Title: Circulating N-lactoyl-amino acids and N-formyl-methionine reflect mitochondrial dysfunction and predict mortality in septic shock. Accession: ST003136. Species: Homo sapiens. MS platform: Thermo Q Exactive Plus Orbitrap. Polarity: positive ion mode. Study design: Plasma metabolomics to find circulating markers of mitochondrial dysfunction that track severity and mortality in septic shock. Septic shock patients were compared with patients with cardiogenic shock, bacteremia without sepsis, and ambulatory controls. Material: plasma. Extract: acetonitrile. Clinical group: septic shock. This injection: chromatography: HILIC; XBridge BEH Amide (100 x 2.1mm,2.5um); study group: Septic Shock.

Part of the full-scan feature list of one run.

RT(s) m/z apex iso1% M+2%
400 78.768 2.9e5 - -
400 127.050 1.5e5 - -
401 159.076 1.1e6 - -
401 88.039 8.7e5 - -
401 143.082 8.1e5 - -
401 721.103 2.8e5 - -
401 101.071 2.2e5 - -
401 158.092 1.9e5 - -
401 203.103 1.6e5 - -
403 915.226 1.6e6 35 -
403 351.150 1.4e6 - -
403 86.060 8.7e5 - -
403 645.118 8.2e5 20 -
403 146.044 5.9e5 - -
403 349.017 5.0e5 - -
403 77.800 3.4e5 - -
403 73.399 3.4e5 - -
403 676.048 3.2e5 - -
403 99.092 2.1e5 - -
403 124.037 1.2e5 - -
403 70.065 1.2e5 - -
404 114.055 1.5e6 - -
404 665.076 1.2e6 - -
404 73.452 1.2e6 - -
404 991.121 1.1e6 34 -
404 290.379 1.0e6 - -
404 295.856 9.8e5 - -
404 73.273 9.5e5 - -
404 166.026 9.4e5 - -
404 287.054 9.0e5 - -
404 175.031 8.9e5 - -
404 331.547 7.5e5 - -
404 390.082 6.1e5 - -
404 429.011 5.6e5 - -
404 339.036 5.4e5 - -
404 627.129 5.2e5 - -
404 82.759 4.4e5 - -
404 826.102 4.3e5 - -
404 134.045 3.2e5 - -
404 73.524 2.8e5 - -
404 74.060 2.7e5 - -
404 125.986 2.1e5 - -
404 101.047 2.1e5 - -
404 175.071 1.7e5 - -
404 113.071 1.4e5 - -
405 349.054 9.4e5 - -
405 371.075 8.9e5 - -
405 328.082 5.0e5 - -
405 661.584 4.8e5 - -
405 83.060 3.5e5 - -
405 507.055 3.4e5 - -
406 307.114 4.8e5 - -
406 369.001 4.1e5 - -
406 136.022 2.3e5 - -
406 85.076 1.3e5 - -
406 75.946 1.2e5 - -
407 315.099 1.2e6 - -
407 315.055 4.6e5 - -
407 176.055 1.6e5 - -
407 127.050 1.2e5 - -
407 277.140 1.1e5 - -
408 104.992 1.7e5 - -
408 337.125 1.1e5 - -
408 733.331 9.6e4 - -
408 975.153 9.1e4 - -
410 937.207 1.2e5 - -
410 309.093 1.2e5 - -
410 420.163 7.3e4 - -
411 114.091 5.3e5 - -
411 318.088 3.3e5 - -
411 393.057 2.6e5 - -
411 266.160 1.7e5 - -
411 268.103 1.2e5 - -
411 192.050 1.1e5 - -
412 249.108 6.2e5 - -
412 315.110 2.8e5 - -
412 403.084 1.9e5 - -
412 451.204 1.9e5 - -
412 629.153 1.8e5 26 -
412 287.651 1.7e5 - -
412 122.071 1.6e5 - -
412 351.013 1.6e5 - -
412 315.115 1.5e5 - -
412 315.039 1.4e5 - -
412 152.071 1.3e5 - -
412 407.214 1.1e5 - -
412 315.045 1.0e5 - -
412 104.107 9.8e4 - -
413 191.103 7.8e5 9 -
413 451.167 4.7e5 17 -
413 323.181 3.5e5 - -
413 74.096 3.0e5 - -
413 118.123 3.0e5 - -
413 768.850 2.2e5 92 -
413 282.058 2.0e5 - -
413 329.201 1.5e5 - -
413 315.145 1.4e5 - -
413 144.048 1.4e5 - -
413 263.088 1.2e5 - -
413 159.113 9.1e4 - -
414 122.081 6.2e5 - -
414 473.149 5.8e5 13 -
414 315.105 3.8e5 - -
414 351.213 2.5e5 - -
414 85.040 1.5e5 - -
414 242.067 1.3e5 - -
414 357.233 1.0e5 - -
414 315.029 7.4e4 - -
415 347.014 2.6e5 - -
415 241.572 2.4e5 - -
415 667.100 1.7e5 26 -
415 342.189 1.7e5 - -
415 419.177 9.6e4 - -
417 350.229 1.0e5 - -
417 146.118 8.4e4 - -
418 131.082 1.2e6 6 -
418 187.071 1.1e6 - -
418 301.170 9.1e5 6 -
418 80.050 4.1e5 - -
418 337.143 3.8e5 13 -
418 344.015 1.7e5 - -
418 315.267 1.4e5 - -
418 129.102 1.1e5 - -
418 249.072 7.7e4 - -
419 241.070 1.2e6 - -
419 315.095 8.7e5 - -
419 337.062 6.6e5 15 -
419 114.066 5.3e5 - -
419 102.091 4.4e5 - -
419 375.009 3.3e5 9 -
419 347.017 2.6e5 - -
419 481.132 2.4e5 - -
419 367.991 2.3e5 - -
419 359.043 1.9e5 - -
419 157.061 1.6e5 - -
419 353.036 1.0e5 - -
419 408.180 9.7e4 - -
419 282.111 8.9e4 - -
419 689.082 8.7e4 - -
419 323.170 8.4e4 - -
420 239.139 4.3e5 12 -
420 171.096 4.0e5 - -
420 332.193 2.0e5 - -
420 396.990 1.0e5 - -
420 302.020 9.8e4 - -
420 451.005 9.1e4 - -
420 81.045 8.4e4 - -
420 266.106 7.3e4 - -
421 255.134 9.3e4 - -
423 247.140 6.6e5 10 9
423 219.134 3.4e5 - -
424 315.186 9.1e5 5 -
424 84.044 4.2e5 - -
424 291.155 4.0e5 - -
424 571.069 1.8e5 - -
424 297.175 1.3e5 - -
424 593.050 1.0e5 - -
424 318.177 8.9e4 - -
424 84.081 8.8e4 - -
425 177.087 8.5e5 9 -
425 430.162 7.9e4 - -
426 122.081 1.2e6 - -
426 284.995 3.4e5 - -
426 176.103 1.5e5 - -
426 322.077 1.3e5 - -
426 522.203 7.6e4 - -
427 110.071 9.2e5 6 -
427 196.010 8.3e5 - -
427 192.033 8.1e5 6 5
427 278.987 7.9e5 6 13
427 131.082 6.0e5 - -
427 75.055 4.7e5 - -
427 193.010 4.6e5 - -
427 120.066 3.5e5 - -
427 148.061 2.8e5 - -
427 93.065 2.5e5 - -
427 109.060 2.4e5 - -
427 146.027 2.4e5 - -
427 120.011 1.5e5 - -
427 257.074 1.5e5 - -
427 255.047 1.4e5 - -
427 219.048 1.4e5 - -
427 265.009 1.4e5 - -
427 90.055 1.3e5 - -
427 182.081 1.3e5 - -
427 177.999 1.1e5 - -
427 166.086 1.1e5 - -
427 151.984 9.2e4 - -
427 157.109 8.4e4 - -
427 106.050 8.3e4 - -
429 204.134 7.0e5 9 -
429 133.061 2.0e5 - -
429 132.102 1.7e5 - -
429 306.977 1.0e5 - -
429 173.075 7.3e4 - -
430 233.150 7.5e5 12 -
430 225.123 5.4e5 - -
430 134.027 7.3e4 - -
431 223.075 9.7e5 9 -
431 124.087 3.2e5 - -
